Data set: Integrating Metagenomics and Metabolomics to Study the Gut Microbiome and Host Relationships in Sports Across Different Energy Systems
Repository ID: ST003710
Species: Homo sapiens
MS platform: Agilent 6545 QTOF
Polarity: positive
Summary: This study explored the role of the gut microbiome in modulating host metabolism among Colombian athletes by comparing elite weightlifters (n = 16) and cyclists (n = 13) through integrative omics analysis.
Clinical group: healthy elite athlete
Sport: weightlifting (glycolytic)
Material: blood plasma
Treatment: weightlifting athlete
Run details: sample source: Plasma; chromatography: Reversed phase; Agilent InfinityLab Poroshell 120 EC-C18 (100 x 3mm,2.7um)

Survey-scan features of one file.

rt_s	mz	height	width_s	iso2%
705	606.296	2.7e3	8	-
705	403.361	2.1e3	12	-
705	616.287	2.1e3	6	-
705	222.113	1.5e3	9	-
705	283.263	1.3e3	22	-
705	608.293	1.3e3	9	-
706	90.947	2.9e3	18	-
706	748.544	1.7e3	8	-
706	645.186	1.4e3	7	-
707	1041.648	3.1e3	5	-
707	585.376	1.4e3	11	-
708	1043.705	8.8e3	5	-
708	621.274	7.5e3	5	-
708	528.309	6.9e3	4	-
708	611.244	4.3e3	5	38
708	564.325	3.6e3	4	-
708	504.346	3.2e3	6	25
708	605.278	2.4e3	5	-
708	534.354	2.3e3	5	-
708	704.516	2.1e3	5	-
708	624.282	1.8e3	5	-
708	679.230	1.8e3	4	-
708	485.266	1.7e3	4	-
708	617.275	1.7e3	3	-
708	1070.598	1.6e3	11	-
708	632.312	1.5e3	5	-
708	831.334	1.4e3	5	-
709	184.099	6.2e3	9	-
709	644.263	4.0e3	5	-
709	660.490	2.5e3	8	-
709	660.305	2.5e3	4	-
709	759.625	2.4e3	11	-
709	642.304	1.8e3	5	-
709	660.237	1.3e3	4	-
709	604.271	1.2e3	7	-
710	616.464	2.8e3	8	-
710	316.285	1.6e3	6	-
710	221.117	1.3e3	7	-
711	572.437	3.2e3	5	-
712	161.096	3.7e3	5	-
712	592.337	3.0e3	4	-
712	528.411	2.3e3	12	-
712	158.154	1.3e3	31	-
713	135.044	6.1e3	13	-
713	484.385	3.5e3	6	-
713	335.280	2.5e3	8	-
713	339.345	2.1e3	14	-
713	89.940	1.4e3	12	-
714	149.023	6.1e3	15	-
714	440.359	2.6e3	6	-
714	379.306	1.6e3	9	-
714	117.935	1.4e3	26	-
714	396.332	1.3e3	8	-
714	346.009	1.2e3	18	-
714	128.951	1.2e3	15	-
715	581.310	4.6e3	6	-
715	372.349	4.4e3	5	-
715	88.932	2.8e3	8	-
716	302.019	3.0e3	20	-
716	135.117	1.3e3	9	-
717	540.367	8.0e3	4	-
717	219.174	2.4e3	5	-
717	440.315	2.3e3	5	-
717	105.934	1.8e3	20	-
717	93.956	1.4e3	15	-
717	447.346	1.3e3	10	-
718	429.376	2.1e3	4	-
718	149.059	1.4e3	11	-
718	279.232	1.4e3	14	-
718	165.055	1.3e3	18	-
718	882.494	1.3e3	15	-
719	502.291	3.3e3	5	-
719	462.298	2.8e3	4	-
719	547.159	2.4e3	5	-
719	532.338	2.1e3	6	-
719	536.229	1.5e3	5	-
719	904.481	1.3e3	15	-
719	279.094	1.3e3	9	-
720	804.553	7.5e3	8	-
720	632.312	3.1e3	9	-
720	207.175	2.5e3	5	-
720	1001.657	2.2e3	4	-
720	645.266	1.9e3	11	-
720	669.202	1.8e3	4	-
720	644.462	1.6e3	8	-
720	796.527	1.3e3	6	-
721	611.244	4.3e3	10	-
721	660.306	3.3e3	5	-
721	367.285	3.1e3	4	-
721	605.277	2.2e3	11	-
721	831.335	1.7e3	9	-
721	227.201	1.6e3	12	-
721	642.302	1.4e3	11	-
721	809.355	1.2e3	7	-
722	572.371	5.3e3	5	-
722	959.646	2.3e3	4	-
722	581.275	1.7e3	7	-
722	775.515	1.4e3	5	-
722	646.263	1.4e3	10	-
722	501.237	1.3e3	6	-
723	564.325	7.9e3	7	26
723	1087.668	6.9e3	5	-
723	625.455	4.3e3	4	-
723	1026.696	3.5e3	4	-
723	534.337	3.4e3	5	-
723	606.308	2.9e3	8	-
723	1056.622	2.7e3	5	-
723	821.981	2.7e3	4	-
723	1027.673	2.6e3	6	-
723	604.271	1.8e3	10	-
723	437.326	1.7e3	6	-
723	1094.618	1.5e3	4	-
723	644.458	1.4e3	20	-
724	548.813	8.0e3	5	-
724	1081.660	7.4e3	5	31
724	125.000	6.6e3	6	-
724	1072.664	6.2e3	4	-
724	1017.690	6.2e3	5	-
724	809.488	5.8e3	5	-
724	541.329	5.8e3	5	-
724	867.358	5.2e3	6	-
724	578.276	5.2e3	7	57
724	258.110	4.7e3	6	-
724	794.014	4.4e3	4	-
724	1034.687	4.2e3	4	-
724	639.436	4.0e3	5	-
724	533.341	3.3e3	6	-
724	576.276	3.3e3	8	-
724	624.281	3.2e3	8	44
724	802.505	3.0e3	4	-
724	617.279	2.9e3	7	44
724	805.008	2.6e3	4	-
724	1050.162	2.6e3	4	-
724	590.332	2.5e3	9	80
724	559.804	2.3e3	6	-
724	593.278	2.3e3	7	-
724	820.477	2.1e3	6	-
724	314.030	1.8e3	6	-
724	840.471	1.4e3	7	-
724	166.063	1.4e3	6	-
724	714.345	1.3e3	8	-
725	485.264	5.2e3	9	-
725	240.100	2.9e3	6	-
725	775.012	2.0e3	6	-
725	889.340	1.5e3	8	-
725	839.471	1.4e3	4	-
726	689.261	2.9e3	10	-
726	614.251	1.5e3	9	-
726	600.432	1.5e3	27	-
726	556.407	1.5e3	16	-
726	1092.593	1.5e3	5	-
726	787.667	1.3e3	12	-
727	644.263	4.1e3	11	-
727	277.180	2.3e3	6	-
727	417.337	2.1e3	4	-
727	428.373	2.0e3	9	-
727	772.615	1.7e3	7	-
727	613.245	1.5e3	10	-
727	161.096	1.5e3	20	-
728	414.358	2.2e3	6	-
728	602.253	1.5e3	6	-
731	530.325	3.1e3	4	-
731	325.143	2.3e3	4	-
732	299.162	6.6e3	5	-
732	163.076	6.5e3	7	-
732	421.232	4.9e3	5	-
732	105.034	4.8e3	10	-
732	365.137	3.5e3	9	-
732	445.294	2.5e3	4	-
732	199.074	1.4e3	6	-
734	224.129	4.4e3	69	-
734	394.330	1.8e3	6	-
734	140.069	1.3e3	13	-
734	292.228	1.2e3	4	-
735	71.940	2.4e3	11	-
735	107.085	1.5e3	10	-
735	548.315	1.4e3	18	-
736	594.354	3.1e3	4	-
736	416.374	1.8e3	7	-
736	648.305	1.5e3	7	-
736	632.264	1.5e3	8	-
736	609.274	1.4e3	6	-
736	599.245	1.3e3	6	-
736	89.940	1.2e3	42	-
739	452.375	4.5e3	5	-
739	414.359	3.4e3	4	-
739	358.369	2.8e3	8	-
739	458.349	1.5e3	5	-
739	369.352	1.3e3	48	-
740	385.379	2.5e3	5	-
740	219.175	1.7e3	8	-
741	309.327	3.5e3	5	-
741	355.285	1.7e3	5	-
741	395.278	1.6e3	4	-
741	228.269	1.2e3	52	-
742	323.164	2.9e3	3	-
742	468.309	2.2e3	5	-
742	281.248	1.5e3	17	-
743	101.060	7.8e3	5	-
743	111.044	5.6e3	5	-
